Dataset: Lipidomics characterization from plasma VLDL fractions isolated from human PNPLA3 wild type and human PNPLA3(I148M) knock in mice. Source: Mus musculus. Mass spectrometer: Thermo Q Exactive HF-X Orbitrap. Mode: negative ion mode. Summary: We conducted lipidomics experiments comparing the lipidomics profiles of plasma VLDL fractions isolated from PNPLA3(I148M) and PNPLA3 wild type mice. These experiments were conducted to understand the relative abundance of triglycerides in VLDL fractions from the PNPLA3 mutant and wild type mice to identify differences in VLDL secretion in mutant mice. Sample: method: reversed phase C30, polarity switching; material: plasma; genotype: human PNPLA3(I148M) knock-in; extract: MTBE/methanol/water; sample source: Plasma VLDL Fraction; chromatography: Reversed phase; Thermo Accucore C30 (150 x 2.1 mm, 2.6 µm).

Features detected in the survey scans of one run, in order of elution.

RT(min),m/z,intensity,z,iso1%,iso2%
1.07,374.9071,1.4e5,-,-,-
1.07,458.9133,1.1e5,-,-,-
1.07,452.9231,9.6e4,-,-,-
1.07,500.8531,8.7e4,-,-,-
1.07,578.8695,7.0e4,-,-,-
1.07,568.8401,6.7e4,-,-,-
1.07,208.0725,5.7e4,-,-,-
1.09,244.9081,2.0e5,-,-,-
1.09,246.9057,1.5e5,-,-,-
1.09,530.8296,9.9e4,-,-,-
1.09,250.1606,5.9e4,-,-,-
1.09,247.1053,5.1e4,-,-,-
1.10,510.8830,1.5e5,-,-,-
1.10,284.1141,9.1e4,-,-,-
1.10,512.8806,7.4e4,-,-,-
1.10,207.8425,5.2e4,-,-,-
1.12,542.8495,1.1e5,-,-,-
1.12,528.8324,1.1e5,-,-,-
1.12,540.8553,8.5e4,-,-,-
1.12,532.8261,5.6e4,-,-,-
1.14,490.8779,6.3e4,-,-,-
1.15,384.9359,1.0e5,-,-,-
1.15,442.8946,8.2e4,-,-,-
1.15,544.8455,7.2e4,-,-,-
1.17,238.0724,6.8e4,-,-,-
1.17,228.1602,5.8e4,-,-,-
1.17,343.9950,5.3e4,-,-,-
1.17,253.0825,5.2e4,-,-,-
1.18,447.1348,1.8e5,1,29,-
1.18,411.1608,1.3e5,-,-,-
1.18,361.9157,1.1e5,-,-,-
1.18,359.9187,8.3e4,-,-,-
1.19,269.1401,5.4e4,-,-,-
1.22,409.1086,6.8e4,-,-,-
1.24,226.8008,7.7e4,-,-,-
1.24,261.1345,6.6e4,-,-,-
1.25,248.7301,7.3e4,-,-,-
1.25,346.8837,6.3e4,-,-,-
1.25,552.9425,5.3e4,-,-,-
1.27,253.1447,1.4e5,-,-,-
1.27,213.0555,1.0e5,-,-,-
1.27,458.8952,7.3e4,-,-,-
1.29,248.9402,1.6e5,-,-,-
1.29,201.1130,1.4e5,-,-,-
1.29,322.9710,1.3e5,-,-,-
1.29,324.9686,9.7e4,-,-,-
1.29,523.1019,5.7e4,-,-,-
1.30,295.1555,8.1e4,-,-,-
1.30,209.1543,7.5e4,-,-,-
1.30,568.8932,5.4e4,-,-,-
1.30,446.9063,5.3e4,-,-,-
1.32,237.0757,5.2e4,-,-,-
1.33,249.0025,1.4e5,-,-,-
1.33,265.0714,9.7e4,-,-,-
1.33,248.8504,5.5e4,-,-,-
1.33,343.9951,5.5e4,-,-,-
1.33,373.9538,5.5e4,-,-,-
1.33,251.0917,5.3e4,-,-,-
1.36,224.9534,9.6e4,-,-,-
1.36,250.9806,6.0e4,-,-,-
1.38,236.1055,1.1e5,-,-,-
1.38,221.1542,5.6e4,-,-,-
1.38,550.9450,5.3e4,-,-,-
1.41,283.8561,1.3e5,-,-,-
1.41,333.0772,1.2e5,-,-,-
1.41,215.0510,8.7e4,-,-,-
1.41,224.8952,6.4e4,-,-,-
1.41,844.9475,5.6e4,-,-,-
1.42,248.9494,1.5e5,-,-,-
1.44,317.0824,9.9e4,-,-,-
1.44,235.1702,8.7e4,-,-,-
1.44,455.1146,5.1e4,-,-,-
1.44,285.9093,5.0e4,-,-,-
1.45,221.8005,1.8e5,-,-,-
1.45,242.0827,1.4e5,-,-,-
1.45,225.7956,1.4e5,-,-,-
1.45,297.9853,5.7e4,-,-,-
1.45,249.1171,4.8e4,-,-,-
1.47,523.1018,1.7e5,-,-,-
1.47,387.2871,1.1e5,-,-,-
1.47,222.8976,1.0e5,-,-,-
1.47,262.0751,6.0e4,-,-,-
1.47,325.0543,5.7e4,-,-,-
1.48,282.0983,7.5e4,-,-,-
1.48,229.0079,5.2e4,-,-,-
1.51,249.0509,1.9e5,-,-,-
1.51,236.9295,1.7e5,-,-,-
1.51,357.9046,5.6e4,-,-,-
1.51,260.9159,5.5e4,-,-,-
1.51,312.9197,5.5e4,-,-,-
1.53,204.9565,5.2e4,-,-,-
1.54,224.8033,1.0e5,-,-,-
1.56,248.9973,1.9e5,-,-,-
1.57,272.8989,6.5e4,-,-,-
1.57,656.8228,5.1e4,-,-,-
1.59,293.1400,9.9e4,-,-,-
1.59,356.9140,4.9e4,-,-,-
1.60,248.9538,2.0e5,-,-,-
1.60,456.8984,5.0e4,-,-,-
1.62,224.9527,8.5e4,-,-,-
1.62,212.9790,5.6e4,-,-,-
1.65,249.0060,1.8e5,-,-,-
1.65,307.1588,1.8e5,1,17,-
1.68,248.8263,5.0e4,-,-,-
1.69,289.0875,1.2e5,-,-,-
1.69,253.1449,5.7e4,-,-,-
1.71,248.9409,1.7e5,-,-,-
1.72,275.8796,4.8e4,-,-,-
1.74,304.9144,7.4e4,-,-,-
1.74,331.9731,4.9e4,-,-,-
1.77,346.9969,5.4e4,-,-,-
1.78,396.8917,6.8e4,-,-,-
1.78,844.9480,5.8e4,-,-,-
1.81,347.8758,1.2e5,-,-,-
1.81,390.8221,5.0e4,-,-,-
1.81,284.9429,4.8e4,-,-,-
1.83,239.0672,5.1e4,-,-,-
1.84,225.8971,5.9e4,-,-,-
1.87,212.8817,1.9e5,-,-,-
1.87,309.1739,8.9e4,-,-,-
1.87,540.9238,5.7e4,-,-,-
1.90,248.9493,1.4e5,-,-,-
1.90,248.7302,5.8e4,-,-,-
1.91,249.0030,1.4e5,-,-,-
1.91,380.9311,1.0e5,-,-,-
1.91,356.8882,5.1e4,-,-,-
1.93,279.1640,8.2e4,-,-,-
1.93,237.1261,6.0e4,-,-,-
1.96,356.9142,5.4e4,-,-,-
1.97,304.9145,7.4e4,-,-,-
1.97,415.3181,7.1e4,-,-,-
1.97,552.9425,6.7e4,-,-,-
2.00,242.1765,5.5e4,-,-,-
2.04,550.9450,6.5e4,-,-,-
2.04,235.9192,5.9e4,-,-,-
2.04,247.1054,5.5e4,-,-,-
2.04,260.9160,5.1e4,-,-,-
2.05,248.9414,1.6e5,-,-,-
2.05,249.0018,1.5e5,-,-,-
2.05,357.9046,8.0e4,-,-,-
2.07,250.1606,4.9e4,-,-,-
2.08,481.9235,5.7e4,-,-,-
2.08,456.8981,5.0e4,-,-,-
2.10,283.1916,7.8e4,-,-,-
2.10,249.1182,6.1e4,-,-,-
2.10,359.9027,5.5e4,-,-,-
2.10,353.2006,5.4e4,-,-,-
2.14,248.8293,6.1e4,-,-,-
2.14,335.8917,5.2e4,-,-,-
2.17,346.9969,5.9e4,-,-,-
2.18,582.9088,6.1e4,-,-,-
2.20,362.8759,6.3e4,-,-,-
2.22,248.9449,1.8e5,-,-,-
2.23,394.8908,5.0e4,-,-,-
2.29,335.1903,1.0e5,-,-,-
2.31,249.0064,1.8e5,-,-,-
2.32,514.8938,5.8e4,-,-,-
2.34,227.9064,9.0e4,-,-,-
2.35,248.7299,8.1e4,-,-,-
2.35,248.8265,5.0e4,-,-,-
2.35,534.9316,5.0e4,-,-,-
2.37,248.9414,1.4e5,-,-,-
2.37,249.0088,8.0e4,-,-,-
2.37,249.2142,5.7e4,-,-,-
2.38,327.1805,6.3e4,-,-,-
2.43,262.9896,5.3e4,-,-,-
2.45,239.9029,7.7e4,-,-,-
2.45,582.9092,5.3e4,-,-,-
2.46,256.9554,1.5e5,-,-,-
2.46,230.9559,9.9e4,-,-,-
2.46,239.0673,5.5e4,-,-,-
2.48,346.9969,7.1e4,-,-,-
2.48,316.9610,5.0e4,-,-,-
2.49,224.9462,7.9e4,-,-,-
2.49,564.3306,5.9e4,-,-,-
2.51,485.1397,7.7e4,-,-,-
2.55,248.8297,6.6e4,-,-,-
2.57,224.9500,1.0e5,-,-,-
2.57,272.8988,6.7e4,-,-,-
2.57,438.8075,6.5e4,-,-,-
2.57,642.8071,4.9e4,-,-,-
2.66,378.9330,1.7e5,-,-,-
2.66,356.9141,5.7e4,-,-,-
2.66,250.1603,5.7e4,-,-,-
2.66,249.1167,5.7e4,-,-,-
2.67,247.7947,6.1e4,-,-,-
2.69,285.9091,8.6e4,-,-,-
2.69,346.9972,6.1e4,-,-,-
2.73,349.8735,1.1e5,-,-,-
2.73,438.8080,5.6e4,-,-,-
2.75,640.8103,5.2e4,-,-,-
2.76,506.8722,6.8e4,-,-,-
2.78,249.0142,5.9e4,-,-,-
2.79,456.8978,6.3e4,-,-,-
2.79,260.9159,5.4e4,-,-,-
2.79,226.8008,5.0e4,-,-,-
2.81,249.0023,1.9e5,-,-,-
2.81,534.9313,6.9e4,-,-,-
2.81,248.8300,6.4e4,-,-,-
2.81,348.8575,6.1e4,-,-,-
